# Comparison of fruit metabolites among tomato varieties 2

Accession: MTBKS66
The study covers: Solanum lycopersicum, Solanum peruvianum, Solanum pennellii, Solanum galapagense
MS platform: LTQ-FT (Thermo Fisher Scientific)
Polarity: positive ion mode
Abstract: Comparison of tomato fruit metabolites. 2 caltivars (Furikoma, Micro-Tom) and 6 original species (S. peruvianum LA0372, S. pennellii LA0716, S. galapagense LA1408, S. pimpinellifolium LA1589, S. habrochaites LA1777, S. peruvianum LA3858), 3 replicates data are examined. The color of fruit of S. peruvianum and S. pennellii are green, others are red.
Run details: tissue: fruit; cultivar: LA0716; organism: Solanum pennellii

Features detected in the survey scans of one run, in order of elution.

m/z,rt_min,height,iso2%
1108.529,20.40,2.6e4,-
562.290,20.43,1.3e5,-
553.764,20.43,6.6e4,-
811.426,20.43,6.0e4,-
235.183,20.43,2.3e4,-
569.792,20.46,1.0e5,-
380.035,20.46,7.6e4,-
1122.546,20.46,3.4e4,-
534.298,20.53,1.8e5,-
444.754,20.53,7.5e4,-
458.161,20.53,6.6e4,-
888.510,20.53,6.2e4,-
142.098,20.53,6.0e4,-
1122.563,20.55,1.7e5,-
720.383,20.55,1.6e5,-
525.773,20.55,1.5e5,-
902.529,20.55,1.1e5,-
720.718,20.59,7.3e4,-
814.476,20.65,1.7e5,-
457.149,20.65,9.4e4,-
325.115,20.65,9.3e4,-
473.755,20.65,6.5e4,-
555.264,20.65,3.1e4,-
560.771,20.68,1.8e5,-
744.044,20.68,1.7e5,-
555.273,20.68,1.3e5,-
1120.546,20.68,1.3e5,-
636.397,20.68,8.3e4,-
474.363,20.71,1.5e5,-
556.306,20.71,1.0e5,-
475.270,20.71,9.3e4,-
619.195,20.71,3.6e4,-
1106.556,20.74,4.1e4,-
563.785,20.78,7.2e4,-
1126.567,20.78,4.2e4,-
142.098,20.81,8.9e4,-
811.427,20.88,6.3e4,-
295.104,20.91,7.5e4,-
572.768,20.91,3.4e4,-
609.301,20.91,1.7e4,-
619.217,20.94,1.3e5,-
1124.498,20.94,1.3e5,-
570.791,20.94,1.1e5,-
495.755,20.94,1.1e5,-
562.263,20.94,9.4e4,-
504.332,20.94,8.6e4,-
325.116,20.94,4.5e4,-
563.275,20.94,4.3e4,-
745.049,20.97,9.8e4,-
654.430,20.97,9.5e4,-
480.744,20.97,9.3e4,-
666.422,20.97,4.2e4,-
562.253,20.97,3.7e4,-
1123.646,20.97,3.7e4,-
828.439,20.97,3.3e4,-
556.296,21.01,1.2e5,-
666.362,21.01,3.8e4,-
990.499,21.04,1.4e5,-
142.098,21.04,7.3e4,-
463.125,21.07,1.8e5,-
1090.592,21.07,5.4e4,-
377.042,21.07,5.3e4,-
598.809,21.13,7.9e4,-
376.034,21.13,5.1e4,-
636.413,21.13,4.4e4,-
578.408,21.13,4.0e4,-
1102.706,21.13,2.3e4,-
525.779,21.13,1.6e4,-
810.419,21.16,1.8e5,-
249.206,21.16,3.1e4,-
1227.612,21.16,2.4e4,-
198.185,21.16,1.4e4,-
541.283,21.16,1.3e4,-
239.212,21.16,1.2e4,-
554.781,21.19,1.2e5,-
652.408,21.19,7.0e4,-
563.296,21.19,4.3e4,-
258.170,21.19,2.4e4,-
810.398,21.19,2.3e4,-
1052.570,21.19,1.5e4,-
903.501,21.22,3.0e4,-
266.233,21.22,2.2e4,-
1360.654,21.22,2.0e4,-
798.469,21.25,6.3e4,-
142.097,21.25,1.7e4,-
457.157,21.27,1.5e5,-
142.098,21.27,8.0e4,-
435.747,21.27,6.5e4,-
1046.562,21.27,6.5e4,-
870.491,21.27,6.5e4,-
525.288,21.27,6.3e4,-
738.446,21.27,4.4e4,-
295.103,21.27,2.1e4,-
1495.775,21.27,1.7e4,-
325.113,21.27,1.4e4,-
252.087,21.30,1.8e4,-
380.028,21.30,1.6e4,-
239.212,21.33,1.7e4,-
294.264,21.36,1.5e4,-
444.224,21.39,7.9e4,-
